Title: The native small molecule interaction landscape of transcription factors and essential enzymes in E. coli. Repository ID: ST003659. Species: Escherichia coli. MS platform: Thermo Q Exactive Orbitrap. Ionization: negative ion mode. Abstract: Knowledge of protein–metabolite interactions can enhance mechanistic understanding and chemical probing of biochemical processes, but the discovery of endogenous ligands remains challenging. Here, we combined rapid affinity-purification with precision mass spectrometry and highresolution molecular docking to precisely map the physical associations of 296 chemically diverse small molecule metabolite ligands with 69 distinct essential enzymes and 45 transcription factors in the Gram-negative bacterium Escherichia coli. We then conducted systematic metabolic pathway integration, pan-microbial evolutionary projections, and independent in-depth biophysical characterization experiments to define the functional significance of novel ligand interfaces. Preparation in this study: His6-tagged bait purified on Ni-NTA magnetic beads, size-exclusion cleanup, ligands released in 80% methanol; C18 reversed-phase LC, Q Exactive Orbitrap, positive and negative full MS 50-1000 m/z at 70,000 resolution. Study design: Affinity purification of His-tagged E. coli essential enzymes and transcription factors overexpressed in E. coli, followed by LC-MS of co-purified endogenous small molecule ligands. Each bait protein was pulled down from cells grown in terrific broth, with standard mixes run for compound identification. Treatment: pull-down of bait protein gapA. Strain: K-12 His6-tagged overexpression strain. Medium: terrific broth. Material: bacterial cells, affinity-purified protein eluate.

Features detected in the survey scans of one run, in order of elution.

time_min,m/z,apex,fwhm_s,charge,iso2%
6.75,257.066,3.4e4,66,-,-
6.75,188.092,2.7e4,13,-,-
6.75,162.913,2.6e4,30,-,-
6.75,195.029,2.6e4,15,-,-
6.75,329.233,2.1e4,23,-,-
6.77,248.080,7.8e4,10,-,-
6.77,270.215,3.0e4,26,-,-
6.77,359.207,2.4e4,16,-,-
6.80,287.150,2.9e4,28,-,-
6.80,224.027,2.8e4,27,-,-
6.80,271.191,2.0e4,7,-,-
6.82,383.280,7.8e4,14,-,-
6.82,327.254,5.6e4,7,-,-
6.82,453.394,5.0e4,5,-,-
6.82,138.055,4.1e4,318,-,-
6.84,286.976,4.6e4,7,-,-
6.84,191.110,4.5e4,22,-,-
6.84,521.332,2.5e4,6,-,-
6.84,127.002,2.3e4,29,-,-
6.86,177.040,1.0e5,15,-,-
6.86,138.909,2.7e4,45,-,-
6.86,235.097,2.7e4,6,-,-
6.86,235.133,2.6e4,327,-,-
6.88,194.071,1.2e5,6,-,-
6.88,279.127,8.1e4,24,-,-
6.88,179.034,2.4e4,9,-,-
6.90,555.259,7.3e4,5,-,-
6.90,315.136,6.9e4,6,-,-
6.90,245.154,4.1e4,5,-,-
6.90,387.311,3.9e4,6,-,-
6.90,150.008,3.7e4,20,-,-
6.90,371.280,3.0e4,6,-,-
6.92,444.972,1.4e5,6,-,-
6.92,277.144,1.3e5,9,-,-
6.92,475.246,8.0e4,5,-,-
6.92,474.966,4.2e4,5,-,-
6.96,225.185,6.2e4,7,-,-
6.96,212.165,6.0e4,7,-,-
6.96,244.997,4.3e4,22,-,-
6.96,166.993,4.0e4,57,-,-
6.96,283.227,3.1e4,12,-,-
6.98,132.899,1.4e5,99,-,-
6.98,137.891,1.1e5,48,-,-
6.98,161.099,7.5e4,29,-,-
6.98,367.285,7.3e4,7,-,-
6.98,519.272,7.1e4,5,-,-
6.98,167.850,6.5e4,70,-,-
6.98,385.296,5.0e4,12,-,-
6.98,247.082,4.9e4,51,-,-
6.98,216.087,4.6e4,89,-,-
6.98,380.032,4.5e4,30,-,-
6.98,149.951,4.3e4,82,-,-
6.98,303.108,4.1e4,40,-,-
6.98,156.943,4.0e4,161,-,-
6.98,157.032,3.9e4,66,-,-
6.98,196.061,3.7e4,65,-,-
6.98,182.045,3.6e4,74,-,-
6.98,256.819,3.5e4,67,-,-
6.98,315.108,3.5e4,32,-,-
6.98,242.066,3.5e4,7,-,-
6.98,150.956,3.4e4,83,-,-
6.98,193.086,3.3e4,64,-,-
6.98,389.181,3.1e4,12,-,-
6.98,218.852,2.9e4,62,-,-
6.98,358.993,2.8e4,17,-,-
6.98,173.099,2.8e4,22,-,-
6.98,152.985,2.6e4,11,-,-
7.00,281.143,1.3e5,11,-,-
7.00,127.896,9.5e4,101,-,-
7.00,212.834,9.5e4,90,-,-
7.00,441.322,5.3e4,5,-,-
7.00,277.181,5.0e4,11,-,-
7.00,205.126,5.0e4,24,-,-
7.00,134.864,4.5e4,40,-,-
7.00,172.060,3.8e4,208,-,-
7.00,261.098,3.5e4,66,-,-
7.00,229.127,3.2e4,43,-,-
7.00,209.081,2.7e4,32,-,-
7.00,188.092,2.5e4,9,-,-
7.02,149.955,5.9e4,122,-,-
7.02,249.149,5.7e4,9,-,-
7.02,260.818,4.2e4,69,-,-
7.02,293.124,3.8e4,40,-,-
7.02,297.098,2.9e4,14,-,-
7.02,401.218,2.6e4,11,-,-
7.04,163.075,1.3e5,41,-,-
7.04,112.998,3.9e4,353,-,-
7.06,425.327,7.0e4,13,-,-
7.06,343.158,4.6e4,6,-,-
7.06,295.228,4.0e4,16,-,-
7.06,243.196,3.5e4,12,-,-
7.08,339.290,1.2e5,7,-,-
7.11,151.057,6.5e4,27,-,-
7.13,169.848,8.2e4,131,-,-
7.13,369.301,6.9e4,12,-,-
7.13,239.201,5.9e4,9,-,-
7.13,283.137,4.8e4,6,-,-
7.13,132.922,4.4e4,30,-,-
7.13,182.081,4.2e4,57,-,-
7.13,145.013,3.9e4,76,-,-
